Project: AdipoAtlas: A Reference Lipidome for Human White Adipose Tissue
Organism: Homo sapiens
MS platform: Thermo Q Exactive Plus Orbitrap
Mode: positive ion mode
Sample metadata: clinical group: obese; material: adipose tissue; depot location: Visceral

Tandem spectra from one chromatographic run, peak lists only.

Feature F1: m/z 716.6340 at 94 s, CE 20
peakList = {59.050: 39.8, 89.060: 25.6, 93.925: 16.1, 101.060: 100.0, 117.091: 27.6, 133.086: 24.1, 177.112: 30.6, 199.761: 15.9, 199.901: 16.2, 227.201: 16.0}

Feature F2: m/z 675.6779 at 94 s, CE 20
peakList = {59.050: 78.5, 61.052: 28.8, 85.102: 27.8, 89.060: 46.4, 117.092: 100.0, 133.086: 59.7, 175.133: 35.2, 216.187: 35.4, 478.577: 32.0}

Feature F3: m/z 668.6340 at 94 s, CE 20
peakList = {59.050: 10.0, 71.065: 100.0, 71.069: 52.6, 71.072: 14.8, 73.029: 10.5, 80.949: 8.2, 133.086: 9.6, 274.122: 8.9, 369.297: 10.1}

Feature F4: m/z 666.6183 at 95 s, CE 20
peakList = {59.050: 100.0, 89.060: 10.8, 117.091: 62.4, 133.086: 17.4, 175.133: 33.9, 233.175: 19.9, 255.234: 11.7, 655.068: 11.9}

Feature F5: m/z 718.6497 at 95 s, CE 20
peakList = {68.061: 39.1, 86.024: 38.6, 89.060: 100.0, 511.624: 41.8}

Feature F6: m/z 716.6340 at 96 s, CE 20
peakList = {59.050: 59.6, 89.061: 38.3, 101.060: 100.0, 117.091: 52.5, 133.086: 52.5, 177.113: 21.7, 227.200: 22.6, 233.173: 20.4, 314.745: 18.4, 458.973: 19.2}

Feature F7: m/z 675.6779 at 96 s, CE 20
peakList = {55.952: 25.5, 59.050: 100.0, 117.091: 88.5, 133.086: 38.0, 149.040: 33.0, 175.133: 37.2, 227.202: 35.5, 405.271: 32.9}

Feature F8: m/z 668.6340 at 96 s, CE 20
peakList = {59.050: 57.4, 64.047: 58.6, 89.060: 100.0, 92.079: 64.0, 133.086: 66.3, 199.132: 69.3, 248.007: 60.4, 318.174: 69.0, 353.308: 56.6, 391.877: 63.2}

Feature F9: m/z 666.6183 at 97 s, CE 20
peakList = {59.050: 50.0, 71.062: 13.1, 71.067: 100.0, 115.075: 7.6, 117.091: 34.2, 175.133: 17.5, 233.175: 9.0, 258.841: 5.4, 512.315: 6.2, 525.416: 6.0}

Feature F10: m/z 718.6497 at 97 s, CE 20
peakList = {61.042: 43.0, 83.992: 42.4, 86.065: 41.6, 89.060: 51.4, 101.060: 37.8, 133.086: 100.0, 227.202: 45.7, 480.317: 41.6}

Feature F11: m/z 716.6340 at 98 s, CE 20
peakList = {59.050: 69.2, 101.060: 100.0, 117.092: 36.5, 133.086: 47.1, 177.112: 19.9, 198.028: 17.4, 200.988: 17.8, 227.201: 47.5, 314.232: 15.5}

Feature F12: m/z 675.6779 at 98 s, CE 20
peakList = {59.050: 100.0, 84.063: 29.0, 113.956: 33.3, 117.091: 64.8, 133.086: 37.0, 275.972: 32.4, 317.782: 35.7, 388.329: 35.7}
